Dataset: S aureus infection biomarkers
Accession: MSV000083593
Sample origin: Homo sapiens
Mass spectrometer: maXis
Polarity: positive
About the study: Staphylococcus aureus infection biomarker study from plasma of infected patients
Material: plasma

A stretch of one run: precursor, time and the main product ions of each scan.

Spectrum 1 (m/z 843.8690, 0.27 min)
strong (>30%): 843.867
medium (5-30%): 602.911
weak (<5%): 120.003 135.002 150.980 203.054 310.876 451.828 504.878 516.867 528.874 529.880 542.889 566.069 602.790 603.914 619.934 693.975 694.980 715.958 716.972 728.808

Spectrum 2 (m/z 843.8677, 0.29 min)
strong (>30%): 843.880
medium (5-30%): 528.877 542.894 602.917 603.917
weak (<5%): 191.040 196.868 203.055 254.823 256.820 258.822 430.695 432.696 504.869 529.883 543.891 566.065 602.825 619.943 693.982 715.960 728.813

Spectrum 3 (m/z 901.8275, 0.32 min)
strong (>30%): 843.868
medium (5-30%): 203.054 602.909 844.869
weak (<5%): 135.002 194.019 221.025 252.926 254.821 258.817 280.099 401.914 426.782 484.762 490.650 603.917 619.925 693.987 715.951 728.805 845.871 901.815

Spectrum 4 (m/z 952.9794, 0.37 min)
strong (>30%): 602.911 803.876
medium (5-30%): 435.002 449.020 466.046 526.066 542.891 560.901 591.946 603.917 607.916 639.761 652.972 656.788 730.825 804.879 821.886 822.889
weak (<5%): 374.983 528.875 779.880 843.868

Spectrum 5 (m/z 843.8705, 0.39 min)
strong (>30%): 843.872
medium (5-30%): 602.913
weak (<5%): 342.933 504.877 516.878 528.878 529.883 542.894 566.063 603.917 604.924 619.940 693.978 694.973 715.959 728.806 729.808

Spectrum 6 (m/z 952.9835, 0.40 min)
strong (>30%): 602.912 803.876
medium (5-30%): 374.978 435.007 449.019 466.049 526.073 542.892 560.899 591.944 603.911 607.914 639.761 652.973 656.786 730.823 779.882 804.882 821.888 822.901 843.874
weak (<5%): 731.826

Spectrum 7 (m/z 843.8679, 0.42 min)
strong (>30%): 843.870
medium (5-30%): 528.877 602.914
weak (<5%): 504.876 516.878 529.880 542.893 566.062 603.916 604.924 619.939 693.977 694.983 715.958 728.810 729.808

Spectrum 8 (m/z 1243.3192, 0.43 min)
strong (>30%): 803.880 843.872
medium (5-30%): 602.916 652.975 730.828 804.883 821.889 844.877
weak (<5%): 374.986 449.023 466.049 526.070 528.882 542.893 560.903 603.916 607.919 639.766 656.792 779.885 822.890 845.881

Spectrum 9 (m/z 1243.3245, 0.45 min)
strong (>30%): 803.875 843.869
medium (5-30%): 602.911 652.972 730.825 804.878 821.888 844.872
weak (<5%): 374.987 449.021 466.045 526.069 560.901 591.944 603.915 607.918 639.760 656.788 779.874 822.892 827.897 845.878

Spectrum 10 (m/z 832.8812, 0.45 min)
strong (>30%): 374.986 449.020 528.882 542.893 602.915 803.880
medium (5-30%): 321.107 362.984 431.014 466.053 500.880 560.905 591.944 603.927 607.921 626.794 639.773 652.785 656.786 730.817 804.875 821.888

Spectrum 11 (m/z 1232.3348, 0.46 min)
strong (>30%): 602.913 803.880 821.888
medium (5-30%): 449.014 466.047 526.070 542.890 560.902 603.915 639.758 652.976 656.794 730.819 779.872 804.883 822.896
weak (<5%): 374.985 528.875 653.969 731.832 805.906 827.903

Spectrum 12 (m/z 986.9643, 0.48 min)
strong (>30%): 602.915 803.878 821.889
medium (5-30%): 166.086 435.008 449.020 466.048 526.069 542.892 560.901 591.947 603.916 607.917 639.766 652.971 656.788 730.825 779.879 804.880 822.889
weak (<5%): 120.081 528.879
